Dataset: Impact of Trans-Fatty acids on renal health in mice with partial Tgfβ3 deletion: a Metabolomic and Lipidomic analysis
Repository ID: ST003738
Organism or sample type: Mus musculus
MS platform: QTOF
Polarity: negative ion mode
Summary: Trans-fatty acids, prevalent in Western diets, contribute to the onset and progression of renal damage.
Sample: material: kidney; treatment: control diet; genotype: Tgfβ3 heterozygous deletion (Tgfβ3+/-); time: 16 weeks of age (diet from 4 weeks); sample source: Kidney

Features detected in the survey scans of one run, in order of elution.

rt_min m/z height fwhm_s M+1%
10.01 727.116 9.5e2 186 -
10.02 258.916 1.3e3 288 -
10.04 607.421 9.7e2 9 -
10.06 830.556 1.3e3 32 60
10.09 456.008 9.5e2 47 -
10.12 211.021 1.1e3 92 -
10.14 549.338 1.8e3 13 42
10.14 568.262 1.4e3 16 -
10.14 221.975 1.2e3 32 -
10.16 558.233 1.7e3 11 -
10.16 560.231 1.2e3 13 -
10.17 429.048 3.2e3 228 -
10.21 176.909 9.5e2 40 -
10.22 207.976 1.2e3 37 -
10.24 652.100 1.0e3 87 -
10.26 430.007 2.0e3 248 -
10.29 746.045 1.4e3 252 -
10.29 477.067 1.1e3 21 -
10.31 561.338 1.4e3 10 -
10.31 570.237 1.1e3 12 -
10.32 744.048 1.9e3 255 -
10.34 226.998 2.2e3 130 -
10.34 725.122 1.7e3 170 -
10.34 430.048 1.2e3 166 -
10.34 331.028 1.0e3 92 -
10.37 288.910 9.6e2 98 -
10.39 207.975 9.7e2 9 -
10.41 236.950 1.1e3 214 -
10.41 68.996 1.0e3 137 -
10.46 326.903 1.3e3 325 -
10.51 671.030 1.0e3 90 -
10.54 221.975 1.1e3 13 -
10.54 292.983 9.4e2 17 -
10.56 255.940 1.3e3 7 -
10.56 1084.661 1.1e3 12 65
10.59 1038.657 1.3e3 13 -
10.59 341.109 9.7e2 486 -
10.61 357.027 2.3e3 171 -
10.62 1225.742 9.6e2 14 -
10.64 794.509 2.1e3 14 55
10.64 281.966 1.1e3 47 -
10.64 383.353 1.0e3 34 -
10.66 282.011 1.9e3 243 -
10.66 284.986 1.0e3 226 -
10.71 150.009 9.4e2 66 -
10.76 742.502 1.6e3 18 64
10.77 162.839 1.3e3 252 -
10.77 139.891 1.1e3 40 -
10.79 355.987 1.5e3 248 -
10.79 236.953 1.1e3 9 -
10.81 719.534 1.5e3 17 -
10.82 128.878 2.2e3 727 -
10.82 403.048 1.4e3 198 -
10.84 451.969 1.2e3 238 -
10.86 293.987 2.6e3 256 -
10.86 799.141 2.0e3 212 80
10.86 876.605 1.6e3 13 66
10.86 281.967 9.9e2 10 -
10.87 742.545 1.4e3 10 -
10.92 237.020 1.3e3 185 -
10.94 868.569 1.5e3 68 -
10.94 281.964 1.1e3 25 -
10.94 810.528 1.0e3 91 -
10.96 740.487 1.5e3 19 -
10.96 236.948 1.1e3 15 -
10.97 819.067 1.6e3 218 -
11.01 804.071 9.9e2 167 -
11.01 822.062 9.4e2 210 -
11.01 187.941 9.4e2 167 -
11.02 283.008 1.2e3 223 -
11.04 402.976 1.2e3 177 -
11.06 371.958 1.1e3 155 -
11.09 1022.663 1.1e3 13 83
11.09 118.941 9.5e2 339 -
11.11 426.891 1.0e3 290 -
11.12 1068.667 3.3e3 13 71
11.12 193.030 1.2e3 253 -
11.12 406.861 1.2e3 263 -
11.14 866.548 1.4e3 38 59
11.16 394.891 1.5e3 220 -
11.16 236.950 1.2e3 45 -
11.16 773.142 9.4e2 171 65
11.16 194.923 9.3e2 292 -
11.17 281.966 1.1e3 44 -
11.19 225.916 1.4e3 252 -
11.21 846.500 1.2e3 16 -
11.22 818.507 2.7e3 33 -
11.24 401.975 1.0e3 249 -
11.26 842.511 1.5e3 19 -
11.27 782.533 2.3e3 42 -
11.27 292.983 9.5e2 15 -
11.29 820.064 2.0e3 250 54
11.31 627.499 1.1e3 15 -
11.32 841.502 2.4e3 19 -
11.32 783.537 1.4e3 19 -
11.36 793.502 2.7e3 20 51
11.36 891.478 1.3e3 27 -
11.36 974.603 9.6e2 12 65
11.39 327.034 9.8e2 184 -
11.41 830.094 2.6e3 308 -
11.41 685.529 1.7e3 27 -
11.41 890.473 1.2e3 29 -
11.41 294.955 9.9e2 122 -
11.42 420.844 1.9e3 360 -
11.42 814.541 1.5e3 35 -
11.42 57.952 1.3e3 68 -
11.44 102.934 2.4e3 398 -
11.44 131.951 9.4e2 31 -
11.47 221.975 1.2e3 39 -
11.51 760.557 1.4e3 12 55
11.52 295.993 1.8e3 124 -
11.52 860.609 1.0e3 14 -
11.56 194.923 1.1e3 98 -
11.66 818.066 2.4e3 250 -
11.66 765.575 1.2e3 27 -
11.66 672.027 1.1e3 252 -
11.72 160.842 1.3e3 116 -
11.76 281.966 1.0e3 34 -
11.77 330.953 2.3e3 237 -
11.81 211.021 1.0e3 93 -
11.82 763.560 1.8e3 24 49
11.84 255.943 1.6e3 181 -
11.84 225.005 1.0e3 66 -
11.87 596.010 2.0e3 246 -
11.87 523.989 1.7e3 238 -
11.89 363.927 1.5e3 57 -
11.91 257.940 1.0e3 44 -
11.94 670.029 1.7e3 252 -
11.96 878.087 1.4e3 211 78
11.96 256.952 1.3e3 62 -
11.97 377.948 1.1e3 142 -
11.99 521.992 2.8e3 241 51
11.99 104.929 1.1e3 132 -
12.01 158.939 1.1e3 119 -
12.02 242.944 2.0e3 385 -
12.02 316.948 1.1e3 67 -
12.02 494.878 1.0e3 185 -
12.02 289.907 1.0e3 28 -
12.06 448.976 1.6e3 237 -
12.11 329.958 1.7e3 142 -
12.11 177.956 9.4e2 35 -
12.12 465.921 1.4e3 243 -
12.12 859.162 1.0e3 208 -
12.12 292.988 9.6e2 20 -
12.14 129.976 1.4e3 47 -
12.14 371.005 9.7e2 219 -
12.16 503.067 2.3e3 218 -
12.16 880.085 1.2e3 185 -
12.17 248.962 1.8e3 196 -
12.17 221.975 1.0e3 12 -
12.19 310.931 1.5e3 89 -
12.21 669.382 9.6e2 13 -
12.22 679.411 2.1e3 16 -
12.22 431.003 1.0e3 26 -
12.24 867.518 2.5e3 31 60
12.24 256.935 2.0e3 247 -
12.24 597.011 1.1e3 210 -
12.24 369.012 9.7e2 239 -
12.26 449.971 2.2e3 240 -
12.26 598.008 1.4e3 250 -
12.31 226.967 1.3e3 269 -
12.34 443.830 1.3e3 285 -
12.36 853.578 1.2e3 48 -
12.37 774.528 1.5e3 33 63
12.37 296.992 1.1e3 208 -
12.37 123.005 9.7e2 118 -
12.39 843.515 1.5e3 20 59
12.46 782.532 2.1e3 17 52
12.46 847.490 1.6e3 27 60
12.46 444.020 1.3e3 254 -
12.47 339.988 2.8e3 252 -
12.47 983.461 1.4e3 27 -
12.47 946.504 1.1e3 26 -
12.49 799.532 2.1e3 25 -
12.49 166.866 1.6e3 184 -
12.49 739.534 1.3e3 24 39
12.49 764.553 1.2e3 20 -
12.49 896.497 9.7e2 25 -
12.51 884.541 2.5e3 32 -
12.51 915.476 2.4e3 21 -
12.51 568.495 9.5e2 11 -
12.52 951.525 1.9e3 26 54
12.52 897.493 9.9e2 26 -
12.54 877.522 2.3e3 25 -
12.54 960.475 1.9e3 24 92
12.54 221.970 1.1e3 9 -
12.54 822.534 9.4e2 56 -
12.56 607.041 2.3e3 294 -
12.56 764.557 1.4e3 10 43
12.56 916.480 1.1e3 26 -
12.56 598.505 9.7e2 12 -
12.57 738.537 1.6e3 30 -
12.57 842.495 1.0e3 33 -
12.59 780.517 2.2e3 15 47
12.59 795.518 1.8e3 34 -
12.59 914.470 1.3e3 27 -
12.59 945.509 1.2e3 27 -
12.59 139.891 1.0e3 35 -
12.59 751.576 1.0e3 24 -
12.61 262.912 1.1e3 96 -
